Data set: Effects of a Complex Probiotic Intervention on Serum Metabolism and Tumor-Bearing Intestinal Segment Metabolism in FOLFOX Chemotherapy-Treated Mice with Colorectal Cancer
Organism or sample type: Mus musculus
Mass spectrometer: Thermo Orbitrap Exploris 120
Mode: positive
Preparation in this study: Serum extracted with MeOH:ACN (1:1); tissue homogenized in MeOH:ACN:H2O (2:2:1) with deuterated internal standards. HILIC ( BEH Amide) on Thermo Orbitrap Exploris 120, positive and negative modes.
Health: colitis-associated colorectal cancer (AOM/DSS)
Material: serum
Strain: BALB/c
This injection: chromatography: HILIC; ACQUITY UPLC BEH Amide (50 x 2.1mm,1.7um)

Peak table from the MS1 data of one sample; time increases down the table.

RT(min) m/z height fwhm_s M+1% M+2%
3.04 362.905 1.6e5 3 - -
3.04 195.881 1.6e5 8 - -
3.04 846.741 1.5e5 3 - -
3.04 432.792 1.5e5 3 - -
3.04 492.882 1.5e5 4 - -
3.04 634.764 1.4e5 3 - -
3.04 77.927 1.4e5 4 - -
3.04 411.877 1.4e5 6 - -
3.04 165.930 1.1e5 5 - -
3.05 96.928 2.3e6 6 - -
3.05 289.959 2.0e6 3 - -
3.05 485.913 1.8e6 3 - -
3.05 395.098 1.7e6 3 16 -
3.05 84.911 1.3e6 5 - -
3.05 218.943 1.0e6 6 - -
3.05 427.871 7.5e5 3 - -
3.05 345.926 6.5e5 3 - -
3.05 130.086 6.2e5 3 - -
3.05 487.911 6.2e5 3 - -
3.05 525.849 5.3e5 3 - -
3.05 291.958 4.9e5 3 - -
3.05 394.103 4.4e5 7 - -
3.05 570.761 4.4e5 4 47 44
3.05 247.949 4.1e5 3 - -
3.05 474.784 3.7e5 4 - -
3.05 632.761 3.3e5 4 - -
3.05 670.720 3.0e5 3 - -
3.05 371.962 2.1e5 3 - -
3.05 474.765 2.0e5 5 - -
3.05 708.676 2.0e5 3 - -
3.05 443.903 1.9e5 3 - -
3.05 572.741 1.7e5 4 - -
3.05 220.901 1.6e5 3 - -
3.05 810.615 1.4e5 5 - -
3.05 122.924 1.3e5 5 - -
3.05 276.850 1.2e5 5 - -
3.05 431.771 1.2e5 5 - -
3.05 476.763 1.1e5 5 - -
3.05 376.807 9.9e4 3 - -
3.05 375.804 8.7e4 5 - -
3.05 547.361 8.1e4 7 - -
3.06 412.764 1.1e6 5 - -
3.06 86.909 5.4e5 5 - -
3.06 414.763 5.4e5 5 - -
3.06 385.861 2.2e5 3 - -
3.06 189.967 1.9e5 6 - -
3.06 140.047 1.8e5 4 - -
3.06 468.731 1.4e5 5 - -
3.06 512.719 1.2e5 5 - -
3.06 467.806 1.2e5 3 - -
3.07 314.787 1.9e6 7 - -
3.07 370.754 8.3e5 4 - -
3.07 232.842 7.2e5 7 - -
3.07 316.785 6.6e5 4 - -
3.07 372.752 3.4e5 4 - -
3.07 414.744 2.8e5 6 - -
3.07 350.896 2.7e5 8 - -
3.07 234.840 2.5e5 6 - -
3.07 514.699 2.3e5 3 - -
3.07 576.699 2.0e5 3 - -
3.07 452.700 2.0e5 3 - -
3.07 638.698 1.7e5 3 - -
3.07 176.008 1.6e5 3 - -
3.07 516.698 1.5e5 3 - -
3.07 276.832 1.2e5 3 - -
3.07 376.788 1.2e5 3 - -
3.07 454.698 1.2e5 3 - -
3.07 476.744 1.2e5 3 - -
3.07 318.783 1.1e5 3 - -
3.07 432.841 9.8e4 4 - -
3.07 578.697 9.8e4 3 - -
3.07 277.827 6.0e4 5 - -
3.08 102.091 1.1e6 9 - -
3.08 160.901 9.7e5 9 - -
3.08 112.896 4.6e5 6 - -
3.08 298.814 2.6e5 5 - -
3.08 114.893 1.6e5 3 - -
3.08 415.739 1.5e5 5 - -
3.08 162.900 1.3e5 5 - -
3.08 382.272 1.1e5 16 - -
3.08 321.131 8.9e4 5 - -
3.08 333.793 7.7e4 5 - -
3.08 184.133 7.3e4 3 - -
3.08 85.029 6.1e4 6 - -
3.08 105.110 5.9e4 8 - -
3.08 233.079 5.7e4 4 - -
3.08 418.212 5.2e4 4 - -
3.09 70.065 8.7e5 11 - -
3.09 98.071 2.5e5 9 - -
3.09 354.780 1.6e5 5 - -
3.09 145.108 1.4e5 8 - -
3.09 216.868 1.2e5 5 - -
3.09 78.956 1.2e5 9 - -
3.09 277.105 8.9e4 5 - -
3.09 300.811 8.6e4 4 - -
3.09 144.138 5.7e4 9 - -
3.11 174.124 1.3e6 5 7 -
3.11 141.066 1.0e6 6 6 -
3.11 174.113 5.3e5 3 - -
3.11 241.155 2.7e5 8 - -
3.11 229.155 2.5e5 8 15 -
3.11 102.037 1.6e5 8 - -
3.11 168.077 7.6e4 8 - -
3.11 144.113 7.2e4 9 - -
3.11 116.066 6.4e4 5 - -
3.11 87.067 6.2e4 6 - -
3.11 193.962 5.9e4 3 - -
3.11 166.051 5.3e4 12 - -
3.12 144.102 1.0e5 6 - -
3.12 160.097 9.9e4 8 - -
3.12 119.118 9.5e4 9 - -
3.14 199.001 1.8e5 12 - -
3.14 110.071 1.2e5 6 - -
3.14 229.037 9.0e4 8 - -
3.14 445.184 8.4e4 9 - -
3.14 180.102 7.7e4 6 - -
3.14 95.060 7.6e4 6 - -
3.14 116.986 7.5e4 12 - -
3.14 200.997 6.9e4 12 - -
3.14 133.032 6.6e4 9 - -
3.14 138.055 6.2e4 8 - -
3.15 84.081 1.8e5 7 - -
3.15 228.159 1.8e5 5 - -
3.15 202.119 1.5e5 7 - -
3.15 197.140 1.4e5 9 - -
3.15 147.113 1.1e5 12 - -
3.15 231.170 9.8e4 3 - -
3.15 100.076 9.0e4 8 - -
3.15 169.076 8.1e4 7 - -
3.15 216.134 7.1e4 8 - -
3.15 88.022 6.2e4 12 - -
3.15 135.121 6.2e4 12 - -
3.15 290.269 6.0e4 10 - -
3.15 202.180 5.6e4 8 - -
3.15 158.973 5.4e4 11 - -
3.15 156.077 5.3e4 7 - -
3.15 97.040 5.2e4 6 - -
3.15 133.079 5.1e4 12 - -
3.16 162.113 1.8e6 3 - -
3.16 111.055 1.0e6 7 5 -
3.16 74.096 7.9e5 8 4 -
3.16 83.060 6.6e5 8 - -
3.16 245.150 5.8e5 3 - -
3.16 127.098 5.1e5 7 6 22
3.16 144.982 3.7e5 8 - -
3.16 173.071 2.3e5 8 13 -
3.16 89.071 2.3e5 7 - -
3.16 131.118 2.0e5 5 - -
3.16 200.023 1.6e5 12 - -
3.16 99.092 1.5e5 8 - -
3.16 262.165 1.5e5 3 - -
3.16 142.086 1.4e5 7 - -
3.16 199.999 1.1e5 12 - -
3.16 188.128 1.1e5 7 - -
3.16 89.035 1.0e5 7 - -
3.16 108.056 1.0e5 6 - -
3.16 140.118 9.9e4 7 - -
3.16 179.118 9.1e4 7 - -
3.16 442.193 9.1e4 3 - -
3.16 87.055 8.7e4 6 - -
3.16 125.071 8.4e4 8 - -
3.16 185.092 8.1e4 6 - -
3.16 199.180 8.0e4 12 - -
3.16 167.049 8.0e4 12 - -
3.16 128.082 7.9e4 7 - -
3.16 347.150 7.8e4 8 - -
3.16 279.093 7.0e4 11 - -
3.16 158.154 6.3e4 7 - -
3.16 125.107 6.1e4 9 - -
3.16 227.139 5.8e4 3 - -
3.16 161.092 5.7e4 6 - -
3.16 342.131 5.3e4 6 - -
3.16 120.081 5.1e4 7 - -
3.18 115.050 1.8e6 3 - -
3.18 133.061 1.8e6 3 - -
3.18 130.098 1.3e6 9 6 -
3.18 90.055 7.3e5 3 - -
3.18 101.071 3.9e5 6 - -
3.18 274.274 3.1e5 8 17 -
3.18 97.076 3.1e5 8 - -
3.18 112.087 2.9e5 9 - -
3.18 86.060 2.8e5 4 - -
3.18 189.160 2.2e5 7 - -
3.18 190.098 2.1e5 7 - -
3.18 114.055 2.1e5 6 - -
3.18 246.134 2.0e5 6 - -
3.18 147.076 1.8e5 5 - -
3.18 146.980 1.8e5 6 - -
3.18 75.055 1.4e5 7 - -
3.18 126.055 1.3e5 9 - -
3.18 185.032 1.2e5 3 - -
3.18 281.090 1.0e5 9 - -
3.18 225.207 1.0e5 8 - -
3.18 144.066 1.0e5 12 - -
3.18 116.082 1.0e5 7 - -
3.18 152.071 9.1e4 6 - -
3.18 188.176 9.0e4 9 - -
3.18 85.076 8.5e4 8 - -
3.18 203.150 8.2e4 9 - -
3.18 106.086 8.0e4 6 - -
